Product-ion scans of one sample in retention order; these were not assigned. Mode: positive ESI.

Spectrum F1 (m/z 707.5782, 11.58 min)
707.5784/100.0
365.1340/83.7
227.1989/17.8
366.1368/15.6
310.2836/6.7
309.2816/5.3
705.5195/5.0
117.0929/4.1
389.2635/4.0
109.0646/3.7

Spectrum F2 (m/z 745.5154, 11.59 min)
309.2745/100.0
745.5123/79.5
679.4570/60.9
676.5817/57.1
447.2865/57.0
737.4976/52.5
621.4108/50.1
563.3728/49.2
233.1723/48.9
389.2470/43.1

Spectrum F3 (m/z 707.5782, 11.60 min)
365.1357/100.0
707.5775/96.7
366.1359/24.8
227.1991/15.7
309.2798/9.9
310.2798/8.1
367.1460/5.6

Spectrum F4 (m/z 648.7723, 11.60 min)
337.1033/100.0
648.7756/19.6
447.2921/16.6
505.3320/12.0
389.2503/10.6
338.1048/10.4
621.4167/10.2
563.3745/9.9
117.0919/9.0
409.2622/7.6

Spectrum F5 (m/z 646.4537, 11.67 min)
447.2938/100.0
175.1324/85.0
233.1741/83.7
621.4169/76.4
117.0910/70.7
505.3325/67.1
186.1230/62.2
389.2513/60.0
563.3766/59.3
215.1449/38.5

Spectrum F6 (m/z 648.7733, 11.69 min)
337.1034/100.0
648.7742/30.1
447.2908/20.6
621.4169/18.0
117.0902/16.0
505.3307/16.0
389.2477/15.5
175.1324/13.7
563.3762/13.2
409.2625/12.7

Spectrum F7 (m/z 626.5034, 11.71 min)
317.1698/100.0
626.5031/71.1
195.1030/37.7
277.1783/28.7
183.1030/27.7
343.2250/23.3
318.1794/20.7
295.1901/16.3
623.4754/15.6
211.0943/13.8

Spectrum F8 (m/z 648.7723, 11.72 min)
337.1028/100.0
648.7761/35.2
447.2931/25.2
505.3344/16.6
389.2488/15.8
175.1324/14.8
338.1049/14.3
117.0912/14.0
563.3770/13.7
186.1220/13.2

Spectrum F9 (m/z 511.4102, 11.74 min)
227.1400/100.0
511.4127/35.8
228.1407/27.5
434.3625/4.3
283.2619/4.1
102.0905/4.0
337.1100/4.0

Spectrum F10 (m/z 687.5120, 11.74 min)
401.2286/100.0
685.4974/56.1
402.2307/39.4
687.5132/31.2
403.2424/26.0
401.1802/7.3
404.2417/6.1
684.5698/5.9
373.1943/4.7
226.9473/4.5

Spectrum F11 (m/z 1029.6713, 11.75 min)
1026.6858/100.0
1029.6709/65.8
1027.1930/63.5
1026.1879/48.3
1027.6979/24.3
514.3937/22.9
513.3974/22.7
1025.7224/12.1
557.4203/10.0
215.1434/8.6

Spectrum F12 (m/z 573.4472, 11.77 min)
227.1980/100.0
291.1906/50.7
573.4432/46.4
233.1160/33.0
337.1100/30.3
261.1453/29.9
365.1391/16.5
228.2000/14.1
292.1920/13.2
443.3554/10.7

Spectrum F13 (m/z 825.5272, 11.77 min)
337.1027/100.0
511.4150/63.5
255.2313/49.5
227.1400/22.8
512.4055/18.4
338.1080/14.8
823.5931/11.0
297.2723/10.5
412.3592/10.0
133.0977/9.9

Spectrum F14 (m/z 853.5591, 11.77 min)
365.1337/100.0
511.4146/25.4
512.4130/18.5
366.1367/15.2
849.7053/13.2
850.6706/11.1
851.6186/10.4
233.1711/10.3
309.2765/8.1
513.4208/8.0

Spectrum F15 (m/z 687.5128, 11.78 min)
401.2273/100.0
685.5011/66.2
687.5184/52.7
403.2415/43.3
402.2262/27.1
404.2475/19.9
377.2336/17.8
684.5551/17.4
317.1740/14.0
243.2131/7.7

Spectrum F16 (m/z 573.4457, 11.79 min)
227.1995/100.0
291.1889/58.6
573.4443/39.0
233.1150/27.8
337.1011/13.8
261.1422/13.6
292.1888/11.9
289.1689/8.9
261.1079/8.1
365.1378/5.8

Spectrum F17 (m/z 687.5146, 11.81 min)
687.5125/100.0
403.2419/98.7
401.2285/84.4
685.5008/66.4
377.2289/33.4
375.2083/29.6
402.2253/29.1
404.2527/29.0
283.2606/20.3
684.5294/15.8

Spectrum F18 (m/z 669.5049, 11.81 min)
385.2322/100.0
669.5023/62.8
387.2445/33.0
365.1362/24.5
666.7811/23.8
667.4902/20.9
667.7699/18.3
667.4457/17.5
325.1992/16.9
648.7757/16.6

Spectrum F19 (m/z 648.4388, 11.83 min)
337.1033/100.0
648.4385/24.4
645.5024/11.7
389.2498/10.9
338.1073/10.9
409.2649/9.3
447.2919/8.8
233.1756/8.7
563.3792/8.2
621.4094/7.8

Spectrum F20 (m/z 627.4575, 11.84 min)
625.4995/100.0
471.3763/97.4
317.1668/44.5
329.2074/22.1
472.3896/18.6
344.2219/17.2
319.1892/13.2
343.2187/12.9
325.1946/12.8
167.1078/12.2

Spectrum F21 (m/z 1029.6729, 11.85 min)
1026.6918/100.0
1029.6829/96.6
1026.1927/69.0
1027.2020/54.8
1027.7101/54.0
557.4150/42.3
1025.7090/22.9
793.6031/22.3
513.3875/21.7
466.3145/13.2

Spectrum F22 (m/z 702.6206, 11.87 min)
309.2763/100.0
365.1352/28.2
310.2785/21.4
361.2310/9.0
700.5377/8.7
401.2227/5.2
699.5411/5.2
648.4701/4.9
699.4725/4.9
377.2332/4.8

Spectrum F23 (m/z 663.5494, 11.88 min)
663.5499/100.0
661.5062/4.9
621.4142/4.9
167.1053/4.1
467.7997/4.1
310.2787/3.9
563.3941/3.6
505.3263/3.4
445.2826/3.3
175.1334/3.3

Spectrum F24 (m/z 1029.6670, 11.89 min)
1026.6860/100.0
1026.1954/49.7
1027.6921/48.6
1029.6768/48.4
1027.1892/33.2
513.3877/14.4
1025.7006/9.1
793.6036/8.7
558.4302/8.3
1024.7247/7.9

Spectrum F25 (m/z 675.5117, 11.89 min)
365.1349/100.0
283.2615/65.0
337.1024/54.5
675.5121/30.5
284.2678/15.9
673.4944/11.2
366.1369/5.9
361.2285/5.5

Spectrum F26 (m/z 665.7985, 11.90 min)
663.5511/100.0
325.1965/5.9
267.1587/5.6
175.1328/5.5
363.2529/5.4
505.3357/5.2
345.2422/4.4

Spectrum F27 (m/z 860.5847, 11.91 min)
792.5939/100.0
793.6026/42.4
794.5955/14.6
563.3776/14.4
857.5976/11.8
858.6536/11.1
662.6118/10.2
856.6403/8.2
118.0848/8.0
378.8376/7.8

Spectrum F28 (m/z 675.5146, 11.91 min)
365.1343/100.0
337.1027/46.5
283.2617/39.3
675.5108/16.3
673.4886/9.4
673.5261/8.2
284.2686/8.2
359.2174/6.3
361.2332/5.6
226.9528/5.0

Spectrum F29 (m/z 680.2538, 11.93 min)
365.1358/100.0
337.1035/38.1
366.1402/24.2
283.2659/11.8
338.1077/8.8
284.2674/5.4
367.1403/5.2

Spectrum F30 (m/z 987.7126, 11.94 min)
987.7033/100.0
175.1310/67.2
985.7296/55.2
233.1733/42.9
117.0912/42.8
985.2249/38.0
115.0779/27.1
340.2334/23.7
157.1215/22.2
984.6832/20.6

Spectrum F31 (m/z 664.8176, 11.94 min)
233.1752/100.0
365.1341/78.2
175.1319/71.1
505.3344/65.9
621.4186/53.8
291.2160/51.5
447.2859/51.4
186.1246/42.4
563.3740/39.2
389.2517/36.8

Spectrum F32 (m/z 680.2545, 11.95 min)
365.1349/100.0
337.1039/57.6
366.1389/23.1
338.1082/9.2
283.2609/9.1

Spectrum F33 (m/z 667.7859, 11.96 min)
664.5532/100.0
667.7859/94.3
665.5559/61.8
365.1368/44.8
621.4189/35.2
389.2489/34.3
505.3321/33.3
447.2896/30.9
563.3652/28.1
438.7943/27.7

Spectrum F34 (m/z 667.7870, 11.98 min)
667.7855/100.0
665.5566/93.2
664.5538/84.1
447.2895/74.2
505.3342/58.5
175.1310/52.3
365.1337/50.9
621.4169/43.6
563.3799/33.2
389.2506/32.7

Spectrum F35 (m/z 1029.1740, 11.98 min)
1026.6888/100.0
1026.1978/78.6
1027.1985/57.4
1029.1727/56.1
1024.7435/13.8
1025.2206/12.1
221.1497/11.4
513.3833/10.8
514.4019/9.4
1025.7198/8.7

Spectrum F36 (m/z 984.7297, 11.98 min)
984.7277/100.0
175.1333/85.2
215.1447/61.6
101.0945/55.5
302.2049/55.1
273.1845/47.0
981.7128/45.3
117.0911/42.6
115.0732/40.6
233.1729/39.9

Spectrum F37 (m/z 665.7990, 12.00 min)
663.5497/100.0
117.0906/24.0
175.1321/23.2
233.1735/22.6
447.2926/19.9
505.3340/16.6
389.2506/11.0
365.1326/10.9
563.3770/10.9
621.4192/9.8

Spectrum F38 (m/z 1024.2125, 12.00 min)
1024.2063/100.0
513.3904/33.4
557.4202/24.2
558.4182/13.0
293.1372/9.7
1021.7191/9.1
990.1931/8.7
824.5639/8.5
419.8261/8.0
316.6916/8.0

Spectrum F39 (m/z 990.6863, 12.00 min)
987.7032/100.0
990.6860/76.5
988.2097/73.3
988.6934/65.6
987.2003/51.5
157.1209/31.3
563.3644/25.2
99.0795/22.1
389.2671/21.3
233.1703/21.0

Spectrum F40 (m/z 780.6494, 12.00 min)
255.2292/100.0
780.6500/22.5
283.2624/16.0
133.0860/11.3
777.6035/7.8
297.2767/7.7
778.5843/7.0
367.2214/5.4
629.4791/5.2
256.2307/5.1

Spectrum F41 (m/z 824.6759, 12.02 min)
255.2296/100.0
824.6774/22.8
283.2623/9.1
822.6696/9.1
821.6120/8.9
193.1184/8.5
387.3244/8.4
117.0897/6.6
485.2828/6.5
299.2515/5.9

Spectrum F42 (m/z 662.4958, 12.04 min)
233.1735/100.0
175.1315/86.0
563.3747/77.2
505.3329/76.3
309.2752/75.9
621.4159/72.0
117.0904/71.9
389.2487/69.0
447.2914/56.5
310.2805/52.3

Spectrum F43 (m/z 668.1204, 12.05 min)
668.1193/100.0
505.3316/84.9
389.2499/68.2
175.1330/65.8
447.2911/62.1
664.5527/60.8
621.4199/60.1
665.5489/56.6
563.3736/54.1
467.3027/45.7

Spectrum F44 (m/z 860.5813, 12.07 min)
792.5916/100.0
793.5988/58.1
175.1316/25.3
794.5956/17.8
525.3741/12.2
549.4200/11.8
858.6455/10.9
367.2674/10.1
171.1049/9.5
407.3841/9.5

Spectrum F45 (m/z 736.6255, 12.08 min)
255.2307/100.0
256.2335/39.9
736.6337/27.8
411.3602/19.4
284.2592/18.9
453.3040/18.8
175.1338/17.2
297.2761/16.3
181.1181/15.3
734.6293/14.5

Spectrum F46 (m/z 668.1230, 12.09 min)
668.1191/100.0
563.3754/64.7
117.0898/60.9
621.4155/52.9
447.2930/48.3
175.1320/45.0
233.1737/44.7
380.2412/42.4
409.2689/42.0
389.2505/38.5

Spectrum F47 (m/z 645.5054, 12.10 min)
645.5060/100.0
361.2326/92.2
643.4935/36.2
283.2604/30.2
317.1669/30.2
249.1085/18.7
359.2154/14.0
151.1142/12.9
624.6076/12.6
505.3390/11.7

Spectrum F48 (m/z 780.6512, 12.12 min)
255.2306/100.0
780.6558/17.3
256.2330/15.0
283.2629/11.7
778.5886/7.1
183.2043/6.7
279.0784/6.7
177.1097/5.9
343.1873/5.5
379.2133/5.2

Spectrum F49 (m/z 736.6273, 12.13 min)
255.2315/100.0
283.2629/30.7
256.2325/16.4
297.2810/11.5
455.2770/9.3
411.3708/8.0
453.2603/7.6
733.5806/7.3
733.5405/7.1
734.6428/7.0

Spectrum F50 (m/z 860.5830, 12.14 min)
792.5977/100.0
793.5961/58.5
794.6019/22.3
857.6361/20.3
507.3387/10.9
795.5779/10.1
857.5986/9.9
303.2310/9.1
662.6184/8.8
814.5557/8.6

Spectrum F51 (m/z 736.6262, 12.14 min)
255.2311/100.0
283.2563/17.9
602.5146/16.6
297.2745/15.2
256.2361/13.7
453.3121/8.9
226.9505/8.2
453.2563/8.2
454.3043/6.4
335.2065/6.2

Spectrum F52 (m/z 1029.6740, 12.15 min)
1026.7019/100.0
1026.1907/78.5
1027.1898/73.1
1027.6971/33.6
513.3866/28.4
1025.2268/26.5
1025.7153/17.9
293.1369/17.4
557.4235/17.3
249.1008/14.0

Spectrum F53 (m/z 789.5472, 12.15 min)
789.5397/100.0
786.6158/66.7
785.6153/43.2
787.6150/38.9
297.0992/24.7
787.5671/23.8
375.2100/20.0
307.2704/18.0
364.2382/16.8
309.2742/14.9

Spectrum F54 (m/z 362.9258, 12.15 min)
163.0748/100.0
105.0331/90.9
164.0800/43.7
243.0930/20.8
90.9774/16.1
106.0385/14.8
295.0890/13.4
226.9475/13.0
360.1942/10.7
361.1771/10.3

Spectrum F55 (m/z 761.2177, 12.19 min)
175.1318/100.0
233.1720/76.4
447.2929/56.9
737.5090/34.1
505.3357/32.2
407.2896/28.7
496.3357/27.7
389.2479/27.7
117.0911/27.4
679.4617/26.5

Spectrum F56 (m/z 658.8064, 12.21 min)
309.2778/100.0
310.2802/15.1
233.1733/10.6
117.0929/9.8
505.3338/9.2
447.2941/7.0
175.1325/6.7
655.4910/5.8
655.5244/5.4
291.2202/5.3

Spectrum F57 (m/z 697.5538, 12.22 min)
697.5566/100.0
695.5667/26.4
631.4721/15.6
695.5001/13.3
267.1537/12.8
233.0721/12.4
413.2695/10.2
694.5967/8.7
383.2094/6.1
383.2356/6.1

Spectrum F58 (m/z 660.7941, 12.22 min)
309.2783/100.0
233.1739/48.5
175.1333/47.7
310.2806/35.8
117.0915/35.5
621.4159/29.9
447.2916/28.9
389.2485/27.1
563.3760/26.9
291.2133/22.8

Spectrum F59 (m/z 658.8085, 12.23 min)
309.2770/100.0
310.2815/34.7
175.1315/21.8
117.0901/16.6
233.1729/14.6
447.2910/12.0
563.3745/11.3
389.2474/11.2
157.1214/8.0
215.1585/7.8

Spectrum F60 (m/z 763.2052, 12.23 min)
117.0923/100.0
233.1727/92.9
175.1324/81.2
157.1216/51.5
679.4637/48.2
737.5021/48.1
447.2946/45.1
409.2694/39.1
505.3298/37.5
445.2864/35.0

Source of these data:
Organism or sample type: Homo sapiens
MS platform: maXis
Study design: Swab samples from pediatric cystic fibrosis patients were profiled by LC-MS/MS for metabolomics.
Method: maXis LC-MS/MS
Clinical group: pediatric cystic fibrosis
Dataset: Pediatric CF samples
Keywords: Cystic fibrosis, pediatric
